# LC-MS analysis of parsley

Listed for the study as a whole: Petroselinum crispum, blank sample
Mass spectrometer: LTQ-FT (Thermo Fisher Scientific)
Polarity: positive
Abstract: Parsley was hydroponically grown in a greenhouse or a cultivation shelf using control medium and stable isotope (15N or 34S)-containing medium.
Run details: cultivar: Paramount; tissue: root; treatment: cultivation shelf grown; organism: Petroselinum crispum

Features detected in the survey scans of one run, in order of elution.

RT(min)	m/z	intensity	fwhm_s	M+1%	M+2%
62.24	113.2518	4.4e4	15	-	-
62.24	566.0691	4.4e4	14	93	-
62.24	502.6587	3.9e4	14	-	-
62.24	585.2275	3.8e4	18	-	-
62.24	574.6148	3.8e4	18	-	-
62.24	273.1292	3.8e4	15	-	-
62.24	567.2980	3.7e4	15	-	-
62.24	563.2452	3.7e4	18	-	-
62.24	597.2690	3.6e4	10	-	-
62.24	566.0638	3.6e4	14	164	-
62.24	566.0908	3.5e4	17	132	-
62.24	565.2519	3.4e4	20	-	-
62.24	565.9172	3.2e4	18	112	-
62.27	473.2112	1.3e5	14	-	-
62.27	560.7593	1.3e5	15	-	-
62.27	845.0765	1.3e5	17	-	-
62.27	1348.9149	1.2e5	10	-	-
62.27	483.7213	1.2e5	15	-	-
62.27	482.1014	1.1e5	14	-	-
62.27	483.0720	1.1e5	15	-	-
62.27	1129.4050	1.1e5	12	-	-
62.27	671.9652	1.1e5	15	-	-
62.27	520.3380	1.0e5	14	-	-
62.27	519.9620	1.0e5	14	-	-
62.27	960.9615	1.0e5	14	-	-
62.27	316.1733	1.0e5	14	-	-
62.27	674.4836	9.9e4	15	-	-
62.27	479.8520	9.6e4	17	-	-
62.27	751.7716	9.6e4	14	-	-
62.27	841.1271	9.1e4	14	-	-
62.27	480.8135	8.7e4	14	-	-
62.27	963.5336	8.3e4	17	-	-
62.27	840.1452	8.2e4	14	-	-
62.27	561.6346	7.9e4	15	-	-
62.27	1118.8707	7.9e4	14	-	-
62.27	422.2994	7.3e4	12	-	-
62.27	520.9654	6.8e4	15	-	-
62.27	745.5424	6.8e4	17	-	-
62.27	747.8662	6.8e4	17	-	-
62.27	448.2612	6.4e4	12	-	-
62.27	517.3463	6.2e4	17	-	-
62.27	563.2962	5.8e4	15	-	-
62.27	220.6016	5.7e4	13	-	-
62.27	448.5403	5.5e4	12	-	-
62.27	558.5837	5.4e4	15	-	-
62.27	539.5878	5.3e4	13	-	-
62.27	1415.5234	5.1e4	10	-	-
62.27	565.6067	4.8e4	14	111	-
62.27	113.4537	4.7e4	18	-	-
62.27	113.2523	4.7e4	17	-	-
62.27	327.4914	4.5e4	17	-	-
62.27	560.1776	4.4e4	15	-	-
62.27	566.5508	4.2e4	17	-	-
62.27	565.9894	3.6e4	17	91	-
62.27	566.5804	3.3e4	12	-	-
62.27	564.4224	3.3e4	18	-	-
62.27	561.7797	3.3e4	18	-	-
62.30	566.1914	1.3e5	14	27	-
62.30	566.2072	1.2e5	17	32	-
62.30	566.3960	1.2e5	9	33	-
62.30	1353.9925	1.2e5	14	-	-
62.30	566.1994	1.2e5	15	37	-
62.30	368.6003	1.2e5	15	-	-
62.30	480.4926	1.1e5	17	-	-
62.30	520.7144	1.1e5	17	-	-
62.30	564.7186	1.1e5	14	-	-
62.30	566.3191	1.0e5	14	35	-
62.30	450.5053	1.0e5	17	-	-
62.30	516.2332	1.0e5	14	-	-
62.30	566.3074	9.9e4	15	32	-
62.30	480.1722	8.9e4	14	-	-
62.30	566.1645	8.9e4	14	-	-
62.30	566.3269	8.8e4	15	41	-
62.30	750.9869	8.3e4	14	-	-
62.30	566.1799	7.6e4	15	38	-
62.30	517.5941	7.5e4	17	-	-
62.30	570.3789	7.4e4	17	-	-
62.30	566.1721	7.4e4	18	39	-
62.30	563.8844	7.2e4	17	-	-
62.30	522.2254	7.0e4	15	-	-
62.30	449.9422	6.8e4	15	-	-
62.30	566.1570	6.7e4	18	-	-
62.30	566.3579	6.7e4	14	-	-
62.30	584.2655	6.6e4	10	-	-
62.30	566.3384	6.6e4	15	39	-
62.30	1131.5635	6.4e4	12	-	-
62.30	564.2755	6.4e4	12	-	-
62.30	611.6059	6.3e4	12	-	-
62.30	566.3501	6.2e4	15	-	-
62.30	570.4088	6.2e4	17	-	-
62.30	527.0741	6.2e4	17	-	-
62.30	566.1337	6.0e4	15	52	-
62.30	566.3694	5.6e4	12	-	-
62.30	670.7133	5.1e4	21	-	-
62.30	566.1221	4.9e4	18	65	-
62.30	563.3930	4.9e4	15	-	-
62.30	548.2293	4.4e4	15	-	-
62.30	1414.0130	4.3e4	10	120	-
62.30	566.0866	3.8e4	17	121	-
62.30	565.9606	3.8e4	17	83	-
